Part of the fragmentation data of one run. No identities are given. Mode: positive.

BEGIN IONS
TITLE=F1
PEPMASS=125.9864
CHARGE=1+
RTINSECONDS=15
56.9651 3
60.0559 5
68.0244 3
81.0447 3
81.0699 3
84.9597 71
85.0509 100
102.9703 20
108.0114 95
108.0443 7
108.9954 4
110.0238 4
110.0464 3
120.9809 10
END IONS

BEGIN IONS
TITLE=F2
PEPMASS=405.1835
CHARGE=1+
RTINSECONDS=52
161.0547 52
173.0547 100
193.0806 8
205.0811 39
249.1070 5
285.0865 4
343.1460 74
344.1487 9
375.1721 5
END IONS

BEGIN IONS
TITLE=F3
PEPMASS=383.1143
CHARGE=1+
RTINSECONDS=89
95.0856 4
130.0654 5
148.0757 4
151.0729 5
190.0872 9
229.1570 5
247.0212 4
259.0218 12
272.0807 3
289.0321 82
290.0349 16
291.0299 11
301.0315 100
302.0349 28
303.0303 19
319.0391 33
320.0450 7
321.0401 9
336.9621 4
337.0739 27
360.2473 4
END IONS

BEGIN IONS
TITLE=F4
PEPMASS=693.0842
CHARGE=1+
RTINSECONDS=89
91.0307 3
98.8694 4
357.0381 100
358.0418 20
359.0357 86
360.0382 6
450.7878 4
END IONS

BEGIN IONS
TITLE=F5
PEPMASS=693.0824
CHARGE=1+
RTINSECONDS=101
357.0377 100
358.0410 18
359.0349 82
360.0380 7
END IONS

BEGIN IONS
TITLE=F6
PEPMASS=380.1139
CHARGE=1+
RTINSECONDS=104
120.0444 3
130.0651 4
178.0418 5
190.0865 7
245.0244 6
257.0243 14
258.0083 3
269.0244 5
287.0349 77
288.0380 7
299.0349 100
300.0372 8
317.0453 22
335.0554 10
END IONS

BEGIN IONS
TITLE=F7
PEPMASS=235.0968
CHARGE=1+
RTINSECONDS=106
57.0702 5
81.0699 4
95.0854 5
119.0856 4
121.1013 4
133.1014 3
143.0943 3
157.0648 3
158.0722 3
161.0599 5
161.0962 19
164.0703 6
174.0677 10
175.0754 34
175.1119 3
175.1478 3
179.1065 5
185.0599 16
185.9863 3
189.0911 37
189.1640 3
191.0701 17
191.1059 3
193.0495 22
193.0844 4
193.9302 4
203.9966 10
207.0656 9
211.9412 3
217.0505 5
217.0858 100
217.1573 3
217.1942 4
218.0901 8
235.0949 55
END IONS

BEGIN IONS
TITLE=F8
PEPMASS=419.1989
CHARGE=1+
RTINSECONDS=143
161.0547 9
205.0810 12
237.1072 4
249.1071 100
250.1096 5
419.2036 10
END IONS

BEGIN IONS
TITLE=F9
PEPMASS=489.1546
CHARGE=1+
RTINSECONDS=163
138.0229 5
156.0332 7
220.0644 5
236.0595 23
238.0753 29
254.0702 72
255.0734 4
256.0865 4
264.0540 15
277.0862 3
282.0651 100
283.0671 6
300.0756 35
305.0809 10
471.1445 5
489.1546 19
END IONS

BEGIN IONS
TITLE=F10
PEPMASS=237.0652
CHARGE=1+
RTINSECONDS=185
151.0390 4
152.0422 7
162.0631 5
163.0762 2
191.0701 59
192.0739 15
194.0530 8
196.0966 3
218.0529 7
219.0654 60
220.0686 3
237.0653 100
END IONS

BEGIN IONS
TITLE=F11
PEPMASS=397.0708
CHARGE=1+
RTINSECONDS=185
56.9649 4
70.0653 6
120.0445 18
162.0550 6
174.0221 7
192.0333 100
193.0369 6
193.0837 3
210.0438 84
211.0470 5
212.0225 6
227.0887 7
230.0337 4
233.0603 8
236.0231 45
254.0337 50
255.0366 3
259.0395 5
277.0489 5
309.0910 25
310.0932 4
327.1014 12
349.1978 6
355.0592 9
356.1480 4
361.2026 3
364.2119 4
369.2014 6
379.1746 14
397.0724 9
END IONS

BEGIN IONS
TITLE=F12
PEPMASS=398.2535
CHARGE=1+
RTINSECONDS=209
71.0493 7
81.0700 8
95.0857 9
105.0700 6
107.0856 9
109.1013 9
114.0550 10
119.0856 10
121.1013 7
127.1120 6
132.0657 25
133.1013 11
135.1170 6
145.1013 45
147.1170 16
151.1119 11
156.0655 6
157.1013 10
159.1169 31
161.1325 13
163.1118 14
171.1169 11
187.1485 15
189.1276 19
197.0811 7
203.1796 11
205.1589 17
213.1639 15
231.1746 46
232.1777 5
249.1852 18
309.0646 10
335.0434 5
362.2364 6
380.2445 32
398.2583 100
END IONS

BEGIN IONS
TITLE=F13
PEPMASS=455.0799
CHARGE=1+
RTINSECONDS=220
259.0755 4
287.0703 100
288.0751 18
303.0652 3
307.0602 6
315.0652 83
316.0719 46
317.0772 5
333.0756 16
437.0692 5
455.0798 4
END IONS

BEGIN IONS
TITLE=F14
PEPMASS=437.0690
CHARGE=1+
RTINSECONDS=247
287.0703 11
298.0623 6
315.0652 100
316.0716 49
317.0764 5
419.2029 5
437.0694 7
END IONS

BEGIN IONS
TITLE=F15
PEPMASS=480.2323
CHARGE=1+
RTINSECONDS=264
81.0700 3
83.0855 3
95.0856 3
111.0805 3
129.0910 5
137.0598 4
164.0705 3
180.0656 4
292.1542 7
331.1876 9
343.1877 79
344.1913 9
361.1984 5
363.2140 3
396.2535 3
418.2349 16
419.2364 3
436.2457 12
443.2040 7
444.2078 4
445.2178 4
461.2124 16
462.2188 9
463.2268 3
480.2352 100
END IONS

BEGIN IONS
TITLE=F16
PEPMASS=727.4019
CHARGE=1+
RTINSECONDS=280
331.1878 100
332.1913 12
401.1933 38
402.1968 5
419.2062 54
420.2100 7
END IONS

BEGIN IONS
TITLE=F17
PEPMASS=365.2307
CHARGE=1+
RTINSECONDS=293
69.0700 3
81.0699 10
85.0649 3
87.0441 3
93.0699 4
95.0493 2
95.0856 7
99.0805 3
105.0699 3
107.0856 6
109.0649 2
109.1012 10
119.0856 8
121.1012 4
123.0441 3
133.1012 5
135.1169 3
137.0597 2
141.0548 4
145.1012 4
147.1168 4
149.1324 3
157.1014 3
159.1169 4
173.0961 3
175.0754 3
187.1481 2
189.1638 6
193.0840 5
201.0912 2
201.1638 2
207.1745 5
311.2003 4
329.2105 9
347.2208 10
365.2297 100
END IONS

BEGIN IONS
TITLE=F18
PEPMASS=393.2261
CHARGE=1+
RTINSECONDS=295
81.0720 2
85.0305 2
93.0721 2
95.0877 2
101.0620 3
105.0721 2
107.0879 2
109.0672 2
109.1035 3
119.0879 3
121.1035 2
129.0570 3
133.1038 2
137.0622 3
145.1037 3
147.1195 2
149.0259 6
150.0292 3
153.0555 2
157.1037 2
184.0967 3
187.1480 2
193.0841 2
194.0865 2
221.1525 2
229.1590 2
297.1841 2
315.1945 3
331.1873 4
332.1910 23
333.2033 33
334.2072 5
343.1893 2
357.2053 2
375.2148 4
393.2241 100
END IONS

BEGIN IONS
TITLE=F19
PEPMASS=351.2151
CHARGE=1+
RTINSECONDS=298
67.0544 4
69.0700 3
79.0542 5
81.0335 3
81.0700 9
91.0541 3
93.0699 7
95.0492 4
95.0856 8
97.0649 3
105.0699 3
107.0492 3
107.0856 5
109.0648 15
109.1013 3
119.0856 7
121.1012 8
131.0855 3
133.1012 4
135.1169 8
137.0598 22
139.0754 4
145.1012 6
147.1170 3
159.1168 5
161.0962 5
161.1322 3
163.1118 6
165.0910 3
177.1278 3
273.1852 5
291.1956 11
307.1906 14
332.2284 3
333.2047 8
351.2143 100
END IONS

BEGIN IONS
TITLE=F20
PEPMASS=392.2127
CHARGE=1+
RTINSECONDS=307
109.0648 3
137.0598 5
149.0233 15
193.0837 12
223.1304 5
313.1775 8
331.1874 100
332.1912 30
333.2040 32
351.1840 3
373.1984 28
374.2013 10
392.2119 69
END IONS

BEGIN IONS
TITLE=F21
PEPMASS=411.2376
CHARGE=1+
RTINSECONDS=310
69.0700 16
81.0699 40
85.0284 28
85.0648 17
93.0699 23
95.0856 67
105.0700 17
107.0856 38
109.0648 20
109.1013 42
115.0391 28
119.0856 32
121.1012 22
123.1169 19
133.1012 22
137.0599 19
145.1012 27
147.1169 26
149.1326 17
157.1013 16
159.1169 20
182.1177 22
187.1482 30
205.1589 23
214.1075 33
221.1535 30
223.1693 100
229.1586 16
269.1898 17
297.1849 26
307.1928 24
315.1952 23
343.1903 36
361.2011 51
393.2270 28
411.2349 60
END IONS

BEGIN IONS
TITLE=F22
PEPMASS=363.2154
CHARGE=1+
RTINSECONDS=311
69.0700 3
81.0700 7
85.0284 2
87.0441 3
93.0700 3
95.0856 7
99.0441 4
99.0805 2
105.0699 2
107.0856 7
109.1012 8
119.0856 8
121.1012 5
123.0443 2
125.0962 3
133.1014 5
145.1012 7
147.1168 5
157.1014 3
159.1167 5
161.1326 2
175.1479 3
187.1482 10
189.1641 4
201.1638 7
203.1431 4
205.1586 2
221.1535 7
229.1222 2
229.1580 2
237.1115 2
299.2003 3
309.1847 3
327.1951 9
345.2054 13
363.2145 100
END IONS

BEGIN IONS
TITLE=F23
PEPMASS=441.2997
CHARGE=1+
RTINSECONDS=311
69.0700 18
71.0493 15
71.0857 14
81.0700 37
83.0855 19
85.0649 10
93.0699 15
95.0856 27
97.0648 11
99.0805 66
107.0856 19
109.0649 13
109.1013 18
111.0805 23
119.0856 18
121.1012 18
123.1169 31
129.0909 12
133.1013 11
135.0806 9
137.0599 15
139.1119 30
145.1013 13
159.1168 10
171.0804 12
173.0962 32
189.0912 60
214.0864 17
267.1751 11
281.1540 13
283.1696 13
311.1996 13
384.1804 11
405.2830 10
423.2931 19
441.3031 100
END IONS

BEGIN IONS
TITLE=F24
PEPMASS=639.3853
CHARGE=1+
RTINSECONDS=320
331.1878 89
332.1913 10
335.2190 9
639.3865 100
END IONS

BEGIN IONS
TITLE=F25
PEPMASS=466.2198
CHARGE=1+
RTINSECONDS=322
95.0855 5
113.0961 3
120.0444 4
138.0550 5
193.0837 15
296.1256 100
297.1290 11
304.1179 5
329.1721 20
345.2035 10
346.2068 3
429.2244 8
430.2287 4
466.2194 94
END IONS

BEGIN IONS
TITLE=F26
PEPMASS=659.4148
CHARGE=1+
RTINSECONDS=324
109.0647 2
137.0597 4
273.0757 3
315.1928 10
329.1728 2
330.1751 3
331.1878 28
332.1907 4
333.2034 19
334.2069 3
347.1515 7
349.1663 5
349.1989 29
350.2042 4
351.2181 2
623.3909 14
624.3956 3
640.3895 7
641.4014 62
642.4049 14
659.4121 100
END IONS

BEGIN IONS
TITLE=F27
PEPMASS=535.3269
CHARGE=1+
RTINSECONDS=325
67.0544 21
81.0699 10
85.0648 57
95.0492 27
95.0856 13
105.0699 13
107.0855 11
109.1013 12
113.0597 70
121.0648 9
121.1012 13
131.0856 9
135.1169 13
143.1067 9
145.1013 14
147.1169 13
159.1168 12
161.1325 10
173.1326 12
184.0734 14
187.1483 13
213.1638 9
215.1795 10
253.1952 48
271.2058 34
283.2421 73
289.2162 11
301.2524 16
395.2943 20
413.3047 46
431.3162 21
459.2737 36
516.3036 10
517.3162 100
518.3192 14
535.3311 56
END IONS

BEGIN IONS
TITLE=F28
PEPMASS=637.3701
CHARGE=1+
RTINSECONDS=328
137.0598 2
293.2111 3
309.2063 2
329.1722 66
330.1756 7
331.1878 35
332.1909 4
637.3704 100
END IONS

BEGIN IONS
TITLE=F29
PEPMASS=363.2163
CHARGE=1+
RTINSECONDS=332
69.0700 8
81.0700 12
87.0440 7
93.0699 8
95.0492 12
95.0856 10
105.0699 8
107.0855 10
109.0648 8
109.1012 11
115.0390 5
119.0855 11
121.1012 6
123.0441 17
133.1012 7
137.0598 7
141.0547 9
145.1012 10
147.1169 11
149.0962 6
159.1169 11
161.0962 5
187.1483 15
189.1641 7
201.0912 5
201.1639 14
205.1587 6
217.1227 19
217.1581 12
221.1165 5
223.1689 9
299.2007 4
309.1851 7
327.1955 12
345.2055 24
363.2145 100
END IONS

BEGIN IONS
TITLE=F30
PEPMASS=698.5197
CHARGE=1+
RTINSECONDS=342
60.0447 45
95.0856 4
280.2636 11
298.2741 13
313.1777 3
316.2845 100
317.2879 11
329.1722 9
330.1756 7
373.1985 7
374.2020 5
680.3843 9
681.3917 4
END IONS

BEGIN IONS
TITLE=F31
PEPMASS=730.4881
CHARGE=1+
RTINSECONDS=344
60.0447 52
95.0856 3
280.2636 12
298.2740 14
316.2844 100
317.2878 13
END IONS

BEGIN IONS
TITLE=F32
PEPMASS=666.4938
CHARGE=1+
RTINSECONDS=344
60.0447 49
95.0856 4
241.1112 4
280.2636 11
298.2740 13
316.2845 100
317.2880 11
353.1997 14
371.2102 9
394.2263 3
END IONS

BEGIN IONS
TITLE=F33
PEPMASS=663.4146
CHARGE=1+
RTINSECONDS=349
137.0598 6
211.0636 9
213.0798 19
215.0592 4
229.0748 84
230.0783 6
231.0905 18
236.0956 4
243.0903 14
247.0854 37
252.0908 20
255.0898 4
259.0852 7
261.1014 6
269.1063 8
270.1014 4
285.1008 5
333.1724 19
349.1672 7
351.1840 100
352.1867 11
353.1997 48
354.2021 5
369.1946 92
370.1994 10
371.2102 10
374.2002 8
392.2107 46
393.2142 7
394.2262 9
495.2656 4
523.2944 5
644.3923 5
645.4028 24
646.4075 5
663.4172 60
END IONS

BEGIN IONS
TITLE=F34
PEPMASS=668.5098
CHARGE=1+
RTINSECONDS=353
60.0447 53
282.2791 14
300.2896 17
318.3002 100
319.3035 12
329.1722 3
345.2036 4
651.3880 9
END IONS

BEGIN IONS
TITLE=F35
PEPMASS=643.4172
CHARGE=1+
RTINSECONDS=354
315.1930 17
316.1965 3
333.2036 100
334.2070 10
624.3905 4
END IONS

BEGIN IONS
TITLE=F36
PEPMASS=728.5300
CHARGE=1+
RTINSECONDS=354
60.0447 51
282.2791 15
300.2896 18
318.3000 100
319.3035 12
END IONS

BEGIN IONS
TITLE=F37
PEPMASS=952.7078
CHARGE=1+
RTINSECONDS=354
282.2791 15
293.2111 7
300.2896 17
301.2929 3
307.1904 7
318.3000 100
319.3034 19
END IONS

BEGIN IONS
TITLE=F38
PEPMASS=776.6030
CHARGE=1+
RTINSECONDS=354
60.0447 46
282.2792 14
300.2897 17
318.3002 100
319.3036 14
END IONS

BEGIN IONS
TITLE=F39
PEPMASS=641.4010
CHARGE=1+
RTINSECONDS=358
137.0600 1
205.0834 1
315.1928 14
316.1963 2
329.1723 1
330.1761 1
331.1879 24
332.1903 3
333.2031 3
341.2086 7
342.2109 1
349.2029 2
357.2037 2
622.3774 2
623.3909 28
624.3943 7
641.4014 100
END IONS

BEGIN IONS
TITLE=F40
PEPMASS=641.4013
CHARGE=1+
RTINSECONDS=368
315.1929 40
316.1962 5
329.1725 2
330.1768 2
331.1877 32
332.1899 3
333.2034 2
623.3906 30
624.3943 8
641.4011 100
END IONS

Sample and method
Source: Alternaria
Mass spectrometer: Q Exactive
Extract: ethyl acetate
Method: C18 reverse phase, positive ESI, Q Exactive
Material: fungal culture extract
Time: 3 weeks
Dataset: Chemical and Genetic Fungal Diversity
Repository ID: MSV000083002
